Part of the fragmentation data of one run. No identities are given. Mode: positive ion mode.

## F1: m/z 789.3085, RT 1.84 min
m/z (Th)|height %
383.144|6
385.162|42
386.167|4
429.152|100
429.255|2
430.154|2
443.167|4
789.308|38

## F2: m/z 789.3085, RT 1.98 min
m/z (Th)|height %
188.032|6
204.039|4
247.044|28
248.051|11
306.087|4
341.172|71
342.174|3
351.120|7
356.154|4
383.146|91
383.245|2
384.149|9
384.177|13
384.341|3
385.170|34
386.160|3
399.142|3
427.136|100
427.211|3
428.140|9
708.086|3

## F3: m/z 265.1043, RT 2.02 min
m/z (Th)|height %
84.080|12
98.033|6
98.974|28
99.027|1
101.949|26
121.993|2
122.072|44
122.114|3
137.061|44
137.108|4
153.068|17
242.091|35
265.105|100

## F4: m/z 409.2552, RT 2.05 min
m/z (Th)|height %
57.071|2
83.049|4
113.057|4
121.028|4
133.059|4
173.116|5
175.074|3
186.221|36
210.138|3
227.070|4
229.834|2
252.130|2
254.119|1
259.057|1
268.141|3
269.135|5
277.070|2
300.125|2
325.164|4
368.154|1
391.252|1
409.255|100

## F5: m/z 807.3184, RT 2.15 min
m/z (Th)|height %
111.042|3
383.145|73
383.240|19
384.148|2
447.163|100
448.165|8
775.852|2
807.323|5

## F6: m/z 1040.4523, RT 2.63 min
m/z (Th)|height %
145.102|2
154.128|2
195.076|5
234.119|2
262.117|4
283.095|2
371.147|20
372.151|5
431.166|5
471.202|3
472.202|2
531.221|69
531.309|3
532.224|100
532.330|2
533.226|2
563.290|2
571.249|2
655.337|5
786.864|2
1040.450|3

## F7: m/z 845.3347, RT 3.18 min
m/z (Th)|height %
381.168|20
399.178|17
443.169|100
443.273|3
444.170|3
801.345|4
845.335|37

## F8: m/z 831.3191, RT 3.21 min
m/z (Th)|height %
367.151|7
381.167|19
385.162|31
399.178|21
429.153|100
429.254|3
430.156|6
443.168|67
444.171|4
787.329|9
831.320|70

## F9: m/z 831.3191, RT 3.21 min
m/z (Th)|height %
295.165|2
367.151|5
381.168|9
385.162|100
386.165|3
399.178|71
400.180|4
429.152|16
443.168|10

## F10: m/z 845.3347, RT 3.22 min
m/z (Th)|height %
295.167|3
339.156|6
381.166|16
399.178|100
399.277|3
400.182|5
443.167|21

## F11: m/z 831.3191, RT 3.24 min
m/z (Th)|height %
367.150|8
381.167|19
385.162|29
399.178|23
429.152|100
429.255|3
430.155|4
443.167|52
444.171|3
787.327|9
831.320|73

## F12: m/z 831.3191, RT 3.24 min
m/z (Th)|height %
321.145|2
339.156|4
367.150|8
381.166|9
385.161|100
386.163|2
399.177|63
400.181|3
429.151|14
443.166|10

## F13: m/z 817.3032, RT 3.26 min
m/z (Th)|height %
367.151|12
385.162|35
429.152|100
429.255|3
430.153|4
773.313|6
817.305|53

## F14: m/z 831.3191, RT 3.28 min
m/z (Th)|height %
193.054|1
291.118|2
325.102|3
381.167|3
385.160|1
399.182|1
429.151|20
429.233|1
443.167|7
487.032|1
529.202|30
529.310|1
529.728|1
529.845|1
529.878|1
530.208|2
646.216|1
666.792|2
668.326|2
714.941|1
787.329|2
831.318|100

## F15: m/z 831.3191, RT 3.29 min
m/z (Th)|height %
83.048|23
192.038|4
193.049|5
193.083|19
215.031|2
291.121|5
295.161|2
321.143|4
339.148|2
367.150|7
368.156|4
381.168|4
385.161|100
386.163|6
386.197|3
399.178|61
400.177|2
429.152|25
443.166|10
444.949|3
529.203|3
813.459|4

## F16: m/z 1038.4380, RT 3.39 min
m/z (Th)|height %
83.049|4
193.083|5
195.099|6
291.122|4
292.126|3
529.205|75
530.208|82
531.219|100
532.223|84
533.226|3

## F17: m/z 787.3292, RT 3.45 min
m/z (Th)|height %
341.172|14
381.166|13
385.162|100
386.165|5
399.178|17
443.167|32
444.172|2
743.338|4
787.330|68

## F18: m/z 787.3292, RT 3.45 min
m/z (Th)|height %
297.182|5
321.147|3
339.155|3
341.172|100
342.175|2
381.167|11
385.162|39
399.177|88
400.179|3
443.167|11

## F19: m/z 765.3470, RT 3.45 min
m/z (Th)|height %
211.147|2
239.143|7
257.152|4
267.137|4
271.169|65
283.130|3
285.148|33
297.146|3
299.164|10
311.126|8
313.144|27
314.148|2
315.157|8
317.174|16
327.157|7
343.153|12
345.169|35
357.169|2
371.148|17
375.180|27
403.175|20
765.348|100

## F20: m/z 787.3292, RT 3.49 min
m/z (Th)|height %
341.172|21
381.167|11
385.163|100
385.260|3
386.164|5
399.177|19
443.168|40
743.340|4
787.331|70

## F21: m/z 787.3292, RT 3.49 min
m/z (Th)|height %
295.167|5
297.182|3
321.147|3
339.155|3
341.172|100
341.262|3
342.175|3
381.168|15
385.163|42
399.178|96
399.277|2
443.167|14

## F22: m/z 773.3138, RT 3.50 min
m/z (Th)|height %
341.172|13
367.152|6
385.163|100
386.165|3
429.153|47
729.323|5
773.315|95

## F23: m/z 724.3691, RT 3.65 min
m/z (Th)|height %
60.044|4
102.091|8
197.129|2
211.147|3
223.148|3
239.141|8
257.154|7
267.134|6
271.169|100
271.250|2
272.173|3
273.182|2
285.150|5
295.132|2
299.161|8
313.143|23
317.175|15
327.158|3
345.168|26
346.174|2
707.342|3

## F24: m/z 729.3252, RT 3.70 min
m/z (Th)|height %
341.173|19
385.162|100
386.166|3
685.333|2
729.324|82

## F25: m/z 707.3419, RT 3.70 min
m/z (Th)|height %
267.136|3
271.169|90
271.248|2
272.171|2
285.148|7
299.163|11
301.181|2
313.143|51
314.144|4
317.174|26
327.159|7
345.169|55
345.238|2
346.173|2
365.230|39
366.234|3
683.398|2
707.342|100

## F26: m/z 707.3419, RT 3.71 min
m/z (Th)|height %
211.148|9
239.143|18
267.138|10
271.133|5
271.169|100
271.250|3
272.171|3
285.148|9
299.163|14
313.144|74
314.146|2
317.174|7
327.160|8
345.170|9
365.230|32
707.343|3

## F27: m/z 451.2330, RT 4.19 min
m/z (Th)|height %
57.068|100
71.047|18
81.069|9
83.047|11
99.117|3
109.100|35
112.999|5
127.111|96
127.166|3
147.072|4
155.009|3
207.063|4
209.081|4
215.163|15
219.103|10
243.161|33
261.107|3
354.305|4
360.908|3
401.161|3
409.054|9
417.668|4

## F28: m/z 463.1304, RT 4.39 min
m/z (Th)|height %
149.044|40
167.054|4
207.031|7
223.063|100
223.137|4
224.063|3
266.998|6
281.050|68
281.131|2
282.050|4
297.082|73
298.083|2
341.018|5
355.069|48
371.100|43
372.102|3
429.087|11
445.118|6

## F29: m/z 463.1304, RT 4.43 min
m/z (Th)|height %
73.046|4
149.045|26
167.055|4
207.031|9
223.063|100
224.064|4
266.999|3
281.051|67
282.051|4
297.082|60
298.083|3
341.018|4
355.070|31
356.070|2
371.101|36
372.101|3
429.088|7
445.119|4

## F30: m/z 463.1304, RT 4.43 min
m/z (Th)|height %
73.046|12
149.045|15
207.032|28
223.064|72
224.064|2
266.999|15
281.051|100
282.052|5
297.082|4
341.017|6
355.070|22

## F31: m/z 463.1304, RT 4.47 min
m/z (Th)|height %
73.046|7
149.044|50
207.032|6
223.063|100
223.138|3
224.063|13
281.051|62
282.050|2
297.082|67
297.148|3
298.084|4
341.019|7
355.069|33
356.073|3
371.102|47
429.087|10
445.119|6

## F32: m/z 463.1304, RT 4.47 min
m/z (Th)|height %
73.046|17
149.044|17
207.031|38
209.010|2
223.063|87
223.140|3
224.064|3
266.999|15
281.051|100
281.132|2
282.050|4
297.082|6
341.016|5
355.069|19

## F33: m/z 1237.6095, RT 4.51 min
m/z (Th)|height %
573.267|100
573.384|3
574.271|5
687.336|24
1237.609|33

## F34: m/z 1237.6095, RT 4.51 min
m/z (Th)|height %
83.049|19
237.145|57
283.152|6
291.122|12
365.190|2
401.155|3
473.212|19
527.257|4
573.266|100
573.387|2
574.272|5
627.313|5
687.334|35

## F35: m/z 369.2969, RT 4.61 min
m/z (Th)|height %
41.038|26
55.053|100
55.080|8
85.005|83
112.960|3
165.001|97
165.066|5
195.067|63

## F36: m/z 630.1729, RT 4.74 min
m/z (Th)|height %
73.047|4
149.045|3
207.032|8
223.064|49
224.065|3
225.042|7
266.999|4
281.051|52
282.052|3
297.082|31
299.066|3
341.019|5
355.070|100
355.162|3
356.071|8
371.100|51
429.088|37
445.116|3

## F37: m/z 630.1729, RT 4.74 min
m/z (Th)|height %
45.015|3
73.047|63
73.089|2
133.085|2
147.064|7
190.999|3
207.032|52
208.033|4
221.086|2
223.064|37
266.999|85
267.059|2
268.002|5
281.051|100
281.136|3
282.051|9
324.983|4
339.038|8
341.018|36
355.070|71
356.071|5
415.034|3

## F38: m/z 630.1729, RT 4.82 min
m/z (Th)|height %
223.062|37
225.040|17
281.050|28
297.082|61
299.060|8
341.017|4
355.069|100
355.159|4
355.349|5
355.370|4
356.075|10
356.096|5
371.100|71
372.103|13
373.080|17
391.084|5
429.088|39
445.120|16
447.097|19
494.050|4
595.137|14
630.168|14

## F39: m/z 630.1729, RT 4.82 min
m/z (Th)|height %
45.016|8
73.046|100
147.065|23
149.045|10
179.069|3
195.965|4
207.031|40
223.063|33
225.042|3
238.104|9
248.989|5
266.998|66
267.992|8
279.220|4
281.050|78
339.040|4
341.016|39
342.016|16
352.186|4
355.067|71
403.764|4
429.089|5

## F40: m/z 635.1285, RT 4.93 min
m/z (Th)|height %
64.977|18
138.154|4
229.079|16
264.277|4
294.859|5
303.112|12
326.117|9
358.334|3
454.747|1
503.017|21
523.795|5
553.830|2
617.122|1
632.058|3
635.126|100

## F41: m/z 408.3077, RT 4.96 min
m/z (Th)|height %
81.018|16
89.059|5
94.027|12
109.056|5
150.089|18
151.098|6
177.112|14
179.126|11
186.222|100
187.191|6
187.227|51
195.122|70
220.168|12
221.176|39
222.185|8
249.219|7
250.178|50
251.055|5
266.171|17
362.300|8
367.151|23
391.339|11

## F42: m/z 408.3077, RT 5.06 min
m/z (Th)|height %
81.019|78
83.049|9
85.055|12
94.027|12
95.032|7
108.041|16
122.057|8
136.073|10
164.105|10
178.120|38
186.221|100
187.224|47
195.122|75
206.152|25
220.165|15
221.176|73
222.185|15
248.158|7
250.178|67
251.071|6
266.172|71
367.153|12

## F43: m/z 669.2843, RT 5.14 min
m/z (Th)|height %
83.049|19
85.099|2
155.144|4
209.079|3
243.195|2
265.179|62
266.180|5
291.125|10
311.182|3
353.099|5
501.246|19
601.299|100
601.675|3
602.188|2
602.303|8
625.397|3
625.419|3

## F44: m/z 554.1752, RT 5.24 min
m/z (Th)|height %
73.046|10
147.065|3
207.033|5
223.063|46
266.999|8
281.051|26
297.083|7
341.018|3
355.070|100
355.163|3
356.071|7
371.101|43
372.106|2
415.037|3
429.090|4

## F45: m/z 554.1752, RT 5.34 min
m/z (Th)|height %
73.046|13
207.031|7
223.063|55
266.999|13
281.050|21
297.082|5
341.017|6
355.070|100
355.164|3
356.071|5
371.101|52
372.102|3
429.089|2

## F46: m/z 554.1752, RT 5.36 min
m/z (Th)|height %
73.047|6
207.033|7
223.064|47
267.000|12
281.052|17
297.081|3
341.019|3
355.070|100
355.141|4
355.169|3
356.070|7
371.100|54
372.105|3
429.089|4

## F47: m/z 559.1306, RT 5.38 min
m/z (Th)|height %
57.070|57
101.068|13
207.033|100
208.034|34
267.999|17
269.153|11
270.995|23
375.745|19
402.864|11
548.674|4
559.125|36

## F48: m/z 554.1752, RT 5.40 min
m/z (Th)|height %
73.047|6
74.046|3
113.131|4
133.086|2
147.067|2
177.111|4
207.032|14
221.085|6
223.063|53
266.999|13
281.052|20
281.134|3
282.051|3
341.016|4
355.070|100
355.163|2
356.071|8
371.102|48
372.096|3
377.329|3
384.281|4
503.110|4

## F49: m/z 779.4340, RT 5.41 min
m/z (Th)|height %
55.052|4
57.070|5
59.061|5
79.052|2
135.116|2
321.148|11
322.147|2
377.267|10
381.168|29
385.163|7
387.166|4
400.982|2
443.123|4
443.168|100
443.379|2
444.166|5
444.809|2
642.365|2
721.050|4

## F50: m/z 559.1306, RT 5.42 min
m/z (Th)|height %
175.060|6
211.026|17
266.998|6
559.134|100

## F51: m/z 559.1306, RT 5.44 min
m/z (Th)|height %
73.046|100
73.063|13
73.078|6
73.089|5
248.031|82
248.090|4
345.012|56
401.028|4
524.255|13

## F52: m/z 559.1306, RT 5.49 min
m/z (Th)|height %
108.048|1
215.199|3
555.568|1
559.132|100

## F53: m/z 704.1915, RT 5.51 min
m/z (Th)|height %
140.071|2
223.064|72
223.138|2
224.066|3
225.042|9
281.051|45
297.082|10
341.018|8
355.069|100
355.142|3
355.393|2
371.101|57
372.100|4
429.089|74
429.169|2
445.119|13
447.097|3
504.104|3
589.476|3
602.920|2

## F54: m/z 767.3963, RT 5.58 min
m/z (Th)|height %
295.164|1
325.238|1
355.189|1
399.178|3
430.908|1
676.608|1
723.408|23
724.410|1
727.593|1
763.128|1
767.397|100

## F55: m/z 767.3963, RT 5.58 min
m/z (Th)|height %
399.177|12
400.178|3
663.385|3
723.407|100
723.535|3
724.411|7
767.396|23

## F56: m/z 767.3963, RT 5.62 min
m/z (Th)|height %
121.101|5
186.220|7
295.165|2
399.175|10
454.019|2
655.443|5
663.383|6
723.407|100
723.541|3
724.410|8
724.441|4
724.800|2
749.480|3
767.393|25

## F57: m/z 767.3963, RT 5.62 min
m/z (Th)|height %
41.038|4
88.074|5
135.116|9
186.223|4
269.210|3
325.239|5
326.268|2
339.156|18
347.218|4
365.192|3
399.176|100
400.184|8
419.117|9
447.308|3
510.992|4
630.276|5
663.389|3
723.406|30
723.669|2
724.427|4
725.505|4

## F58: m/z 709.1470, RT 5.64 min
m/z (Th)|height %
59.058|4
59.068|1
60.043|6
155.083|2
186.222|7
211.148|5
217.085|3
323.162|6
344.184|1
347.726|1
358.069|4
358.119|1
365.233|7
383.185|1
385.160|10
509.332|1
551.323|1
611.468|1
620.097|1
621.441|2
665.400|2
709.147|100

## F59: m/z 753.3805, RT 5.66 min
m/z (Th)|height %
103.096|1
120.081|1
385.162|3
709.394|24
709.786|1
710.398|2
710.609|1
753.383|100

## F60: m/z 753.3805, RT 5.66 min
m/z (Th)|height %
325.240|3
341.172|6
385.163|100
429.151|6
709.392|18
710.397|2
753.387|3

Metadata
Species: Thapsia garganica
Preparation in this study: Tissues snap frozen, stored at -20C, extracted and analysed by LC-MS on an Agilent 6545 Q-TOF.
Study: Thapsia Chemical Defense
Tags: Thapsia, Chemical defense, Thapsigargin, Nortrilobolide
